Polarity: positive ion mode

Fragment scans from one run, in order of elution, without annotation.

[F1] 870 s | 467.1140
200.2380:16;207.0508:19;212.9763:23;270.2738:21;324.0775:58;347.1513:19;362.1825:19;363.1780:38;402.0775:36;467.1133:999

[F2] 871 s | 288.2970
70.0695:420;88.0791:999;106.0912:808;180.9439:51;242.9905:55;250.9948:106;251.0528:46;270.2883:161;285.1407:74;288.2971:396

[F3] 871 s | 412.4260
95.0904:30;212.2456:186;213.2451:55;227.2060:122;230.2551:999;231.2568:153

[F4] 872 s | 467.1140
109.0463:23;220.1784:25;243.2505:23;298.3324:31;360.0272:35;377.0774:81;385.1982:39;435.2184:26;450.1527:29;467.1105:999

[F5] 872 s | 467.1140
102.1011:806;150.0426:564;200.2413:999;201.2415:596;298.3092:838;307.0023:774;307.9833:886;309.0719:838;312.9622:596;407.2018:548

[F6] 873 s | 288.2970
70.0678:136;86.0686:46;88.0797:999;102.0961:177;106.0901:436;107.0941:98;222.9298:78;248.9888:46;270.2820:72;288.2990:349

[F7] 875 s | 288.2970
70.0604:128;70.0662:111;70.0702:206;70.0761:87;88.0812:999;106.0889:649;150.0656:163;245.9789:75;248.9942:202;288.2959:264

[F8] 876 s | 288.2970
70.0675:223;71.0891:78;85.1059:87;88.0786:999;102.0965:170;106.0892:700;148.0890:75;192.9831:115;248.9917:102;250.9724:77

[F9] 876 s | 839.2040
837.2098:21;839.2057:999

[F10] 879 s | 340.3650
80.0595:85;83.0919:241;88.0792:825;102.0952:211;109.1040:87;116.1109:155;121.1002:296;168.1834:120;214.2180:79;340.3648:999

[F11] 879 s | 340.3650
74.0636:196;83.0938:99;88.0806:203;102.0943:450;116.1118:218;121.1080:62;200.2080:68;228.2473:74;284.2981:89;340.3659:999

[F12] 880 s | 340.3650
83.0895:120;88.0798:311;102.0952:360;116.1030:52;116.1159:61;144.1425:43;186.1806:130;200.2136:67;246.0890:50;340.3650:999
